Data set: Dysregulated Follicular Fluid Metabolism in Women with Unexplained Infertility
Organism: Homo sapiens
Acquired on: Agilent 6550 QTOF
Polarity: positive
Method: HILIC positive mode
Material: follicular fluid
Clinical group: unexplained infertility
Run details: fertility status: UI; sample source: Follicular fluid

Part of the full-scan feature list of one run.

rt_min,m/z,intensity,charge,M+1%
10.09,419.3117,3.2e3,1,28
10.09,193.0097,1.6e3,-,-
10.09,327.2498,1.6e3,-,-
10.09,736.7149,1.5e3,-,-
10.09,298.9511,1.4e3,-,-
10.09,512.7711,9.7e2,-,-
10.15,622.3104,5.6e3,-,-
10.15,518.7843,2.8e3,-,-
10.15,360.8683,2.2e3,-,-
10.15,391.2806,2.0e3,-,-
10.15,276.9695,1.5e3,-,-
10.15,594.7729,1.2e3,-,-
10.15,255.0322,1.1e3,-,-
10.15,393.1175,1.0e3,-,-
10.15,904.6850,1.0e3,-,-
10.23,398.8287,3.6e3,-,-
10.23,205.0850,2.9e3,-,-
10.23,404.8424,2.5e3,-,-
10.23,420.8110,2.2e3,-,-
10.23,103.0195,2.0e3,-,-
10.23,113.0039,1.9e3,-,-
10.23,244.8941,1.7e3,-,-
10.23,129.0350,1.6e3,-,-
10.23,488.3900,1.6e3,-,-
10.23,178.9935,1.6e3,-,-
10.23,238.9827,1.5e3,-,-
10.23,318.9007,1.4e3,-,-
10.23,161.0249,1.3e3,-,-
10.23,134.0276,1.2e3,-,-
10.23,600.7867,1.2e3,-,-
10.23,132.9926,1.1e3,-,-
10.29,151.0403,7.3e3,-,-
10.29,133.0297,6.6e3,-,-
10.29,163.0409,4.8e3,-,-
10.29,173.0617,4.3e3,-,-
10.29,256.8875,3.8e3,-,-
10.29,237.0270,3.7e3,-,-
10.29,141.0351,2.7e3,-,-
10.29,187.0764,2.7e3,-,-
10.29,219.0851,2.5e3,-,-
10.29,200.0722,2.4e3,-,-
10.29,171.0473,2.3e3,-,-
10.29,145.0300,2.1e3,-,-
10.29,284.8857,2.1e3,-,-
10.29,314.9287,1.8e3,-,-
10.29,260.8585,1.7e3,-,-
10.29,233.0822,1.6e3,-,-
10.29,540.7660,1.6e3,-,-
10.29,145.0966,1.5e3,-,-
10.29,199.0762,1.2e3,-,-
10.29,104.9992,1.0e3,-,-
10.38,119.0145,6.7e3,-,-
10.38,376.8453,5.2e3,-,-
10.38,194.9709,3.9e3,-,-
10.38,360.0948,3.2e3,-,-
10.38,193.0521,3.0e3,-,-
10.38,219.1010,3.0e3,-,-
10.38,253.0135,2.8e3,-,-
10.38,115.0195,2.8e3,-,-
10.38,480.8265,2.1e3,-,-
10.38,336.8270,2.0e3,-,-
10.38,120.0114,1.6e3,-,-
10.38,622.7741,1.4e3,-,-
10.38,274.8277,1.3e3,-,-
10.38,252.9292,1.2e3,-,-
10.38,319.0446,1.2e3,-,-
10.38,358.8110,1.1e3,-,-
10.38,758.6974,1.1e3,-,-
10.38,379.1022,1.1e3,-,-
10.44,147.0460,5.1e3,-,-
10.44,191.0126,3.9e3,-,-
10.44,281.0290,3.9e3,-,-
10.44,278.8712,1.9e3,-,-
10.44,638.7406,1.7e3,-,-
10.44,203.0513,1.4e3,-,-
10.44,194.8876,1.4e3,-,-
10.44,335.1003,1.3e3,-,-
10.44,316.1727,1.3e3,-,-
10.51,402.2090,8.4e3,-,-
10.51,496.8024,3.9e3,-,-
10.51,616.7594,2.3e3,-,-
10.51,305.0661,2.3e3,-,-
10.51,474.8194,2.1e3,-,-
10.51,300.8535,1.7e3,-,-
10.51,325.1847,1.6e3,-,-
10.51,534.7522,1.4e3,-,-
10.51,280.0325,1.1e3,-,-
10.51,290.0693,1.0e3,-,-
10.57,132.9712,5.0e3,-,-
10.57,152.0698,2.6e3,-,-
10.57,352.8759,1.1e3,-,-
10.57,452.8386,1.1e3,-,-
10.66,381.0791,1.8e3,-,-
10.66,234.9055,1.3e3,-,-
10.66,225.1315,1.2e3,-,-
10.66,632.7271,1.1e3,-,-
10.72,152.0499,2.4e3,-,-
10.72,290.1207,2.0e3,-,-
10.72,155.0795,1.4e3,-,-
10.72,136.9292,1.3e3,-,-
10.79,254.1033,3.8e3,-,-
10.79,128.0694,3.6e3,-,-
10.79,188.0925,3.2e3,-,-
10.79,222.0769,3.1e3,-,-
10.79,347.1360,2.5e3,-,-
10.79,310.1433,2.3e3,-,-
10.79,417.1767,2.2e3,-,-
10.79,157.0947,2.2e3,-,-
10.79,273.0881,1.7e3,-,-
10.79,216.8696,1.6e3,-,-
10.79,344.1280,1.6e3,-,-
10.79,223.9745,1.4e3,-,-
10.79,276.1396,1.1e3,-,-
10.85,310.1269,3.6e3,-,-
10.85,435.0190,2.9e3,-,-
10.85,144.0638,2.5e3,-,-
10.85,127.0846,2.3e3,-,-
10.85,173.1270,1.9e3,-,-
10.85,483.0901,1.7e3,-,-
10.85,203.0820,1.3e3,-,-
10.85,299.1775,1.3e3,-,-
10.85,255.1025,1.3e3,-,-
10.85,201.1198,1.2e3,-,-
10.85,383.1969,1.1e3,-,-
10.85,227.1163,1.1e3,-,-
10.85,378.1653,1.0e3,-,-
10.95,211.0694,4.7e3,-,-
10.95,304.1731,3.2e3,-,-
10.95,292.9471,3.0e3,-,-
10.95,252.0858,2.9e3,-,-
10.95,245.0929,2.6e3,-,-
10.95,256.1340,2.1e3,-,-
10.95,325.1904,2.0e3,-,-
10.95,483.2900,1.9e3,-,-
10.95,507.2904,1.9e3,-,-
10.95,455.2665,1.7e3,-,-
10.95,497.3056,1.6e3,-,-
10.95,268.1112,1.4e3,-,-
10.95,376.1492,1.3e3,-,-
10.95,253.1613,1.3e3,-,-
10.95,412.0529,1.3e3,-,-
10.95,491.2948,1.1e3,-,-
11.01,187.0563,5.7e3,-,-
11.01,291.1270,3.1e3,-,-
11.01,256.1190,2.8e3,-,-
11.01,424.2533,2.2e3,-,-
11.01,408.1967,2.0e3,-,-
11.01,412.2540,1.8e3,-,-
11.01,493.2756,1.8e3,-,-
11.01,549.3012,1.7e3,-,-
11.01,449.2481,1.5e3,-,-
11.01,341.2178,1.4e3,-,-
11.01,148.0426,1.0e3,-,-
11.09,119.0881,6.0e3,-,-
11.09,210.0770,2.2e3,-,-
11.09,172.0582,1.1e3,-,-
11.15,237.0328,1.9e3,-,-
11.15,328.1709,1.4e3,-,-
11.15,406.2434,1.3e3,-,-
11.15,554.3218,1.2e3,-,-
11.24,586.2018,2.6e3,-,-
11.24,240.0871,2.0e3,-,-
11.24,451.2516,1.9e3,-,-
11.24,402.1646,1.6e3,-,-
11.24,475.1811,1.1e3,-,-
11.30,234.9056,1.6e3,-,-
11.30,377.1839,1.3e3,-,-
11.30,268.1155,1.3e3,-,-
11.39,325.1886,2.1e3,-,-
11.39,522.2585,1.2e3,-,-
11.39,606.3236,1.1e3,-,-
11.39,512.7724,1.1e3,-,-
11.45,528.1592,2.2e3,-,-
11.45,107.0485,1.5e3,-,-
11.45,176.1199,9.1e2,-,-
11.53,391.1681,8.0e3,-,-
11.53,267.1333,1.8e3,-,-
11.53,349.0808,1.7e3,-,-
11.53,333.1806,1.6e3,-,-
11.53,268.1579,1.6e3,-,-
11.53,460.2148,1.4e3,-,-
11.53,493.2471,1.2e3,-,-
11.53,383.1957,9.8e2,-,-
11.60,224.0901,5.5e3,-,-
11.60,244.8938,1.3e3,-,-
11.60,265.1537,1.2e3,-,-
11.60,211.1509,9.4e2,-,-
11.68,132.0630,1.6e3,-,-
11.73,100.0802,2.7e3,-,-
11.73,114.0539,2.7e3,-,-
11.73,241.1263,2.5e3,-,-
11.73,396.2227,1.8e3,-,-
11.73,146.9785,1.7e3,-,-
11.83,303.0654,4.0e3,-,-
11.83,335.1062,1.5e3,-,-
11.83,690.8604,1.1e3,-,-
11.83,389.1482,1.1e3,-,-
11.83,469.1311,1.1e3,-,-
11.83,457.1155,1.0e3,-,-
11.89,585.2657,4.4e3,1,40
